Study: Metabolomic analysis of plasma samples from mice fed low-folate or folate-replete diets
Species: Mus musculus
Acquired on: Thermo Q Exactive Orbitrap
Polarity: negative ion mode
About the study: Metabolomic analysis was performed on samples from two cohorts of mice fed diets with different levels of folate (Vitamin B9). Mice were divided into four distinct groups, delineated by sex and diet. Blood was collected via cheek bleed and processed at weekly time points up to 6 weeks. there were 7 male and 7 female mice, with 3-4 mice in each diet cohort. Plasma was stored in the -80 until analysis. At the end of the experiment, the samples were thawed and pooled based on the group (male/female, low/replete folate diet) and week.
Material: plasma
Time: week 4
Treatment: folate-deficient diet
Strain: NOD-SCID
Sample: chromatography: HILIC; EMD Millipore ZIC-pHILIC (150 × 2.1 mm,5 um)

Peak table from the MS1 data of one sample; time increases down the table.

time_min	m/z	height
11.78	289.068	6.5e4
11.80	260.126	1.9e5
11.80	118.999	7.8e4
11.80	330.961	7.3e4
11.80	176.943	5.4e4
11.82	252.984	1.7e5
11.82	251.987	5.3e4
11.84	224.916	7.5e4
11.84	190.036	4.7e4
11.84	217.072	4.6e4
11.86	146.046	1.6e5
11.88	233.925	3.9e4
11.88	293.892	3.8e4
11.90	360.870	4.0e4
11.90	163.074	3.7e4
11.90	320.897	3.4e4
11.92	122.968	7.4e4
11.92	156.944	5.6e4
11.92	235.122	4.2e4
11.92	180.959	3.9e4
11.92	199.960	3.6e4
11.94	214.940	5.1e4
11.94	79.957	4.3e4
11.94	252.979	3.6e4
11.94	873.677	3.6e4
11.96	76.970	4.7e5
11.96	236.922	4.7e4
11.96	199.961	4.3e4
11.96	280.903	4.2e4
11.98	205.036	3.1e5
11.98	221.952	9.6e4
11.98	256.896	5.0e4
11.98	370.870	3.4e4
12.00	205.973	9.2e4
12.00	168.982	6.8e4
12.00	200.969	6.6e4
12.00	187.025	3.8e4
12.00	120.013	3.5e4
12.02	136.008	1.2e5
12.02	236.024	9.0e4
12.02	112.937	5.8e4
12.02	204.914	4.3e4
12.02	145.099	4.1e4
12.02	849.611	3.6e4
12.04	306.571	3.2e4
12.04	274.907	3.2e4
12.06	639.138	1.0e5
12.06	633.131	8.1e4
12.06	201.974	6.1e4
12.06	257.925	4.9e4
12.06	166.976	4.8e4
12.06	313.005	4.6e4
12.08	336.899	1.3e5
12.08	308.073	1.2e5
12.08	614.152	1.2e5
12.08	305.070	1.1e5
12.08	335.903	4.0e4
12.08	259.921	3.2e4
12.10	173.958	1.1e5
12.10	208.935	1.1e5
12.10	155.947	5.8e4
12.10	406.904	4.6e4
12.10	222.916	3.2e4
12.12	228.933	4.7e4
12.14	232.925	2.4e5
12.14	276.932	6.2e4
12.14	134.974	4.9e4
12.14	206.047	4.0e4
12.14	140.979	3.7e4
12.16	258.922	1.8e5
12.16	220.937	4.7e4
12.16	188.940	4.1e4
12.16	328.926	3.8e4
12.16	358.881	3.5e4
12.16	337.900	3.3e4
12.16	250.948	3.1e4
12.18	210.973	1.8e5
12.18	340.932	1.1e5
12.18	287.954	8.6e4
12.18	366.928	7.9e4
12.18	162.961	7.9e4
12.18	174.955	7.5e4
12.18	194.941	7.1e4
12.18	298.914	6.3e4
12.18	554.126	5.7e4
12.18	209.977	3.5e4
12.18	116.929	3.4e4
12.20	288.950	3.1e5
12.20	262.954	6.3e4
12.20	348.918	4.5e4
12.22	373.040	7.6e4
12.22	270.940	7.6e4
12.22	247.058	7.0e4
12.22	197.959	4.7e4
12.22	215.057	3.3e4
12.24	238.901	6.0e4
12.26	348.904	1.9e5
12.26	238.892	1.7e5
12.26	270.926	1.7e5
12.26	218.945	1.6e5
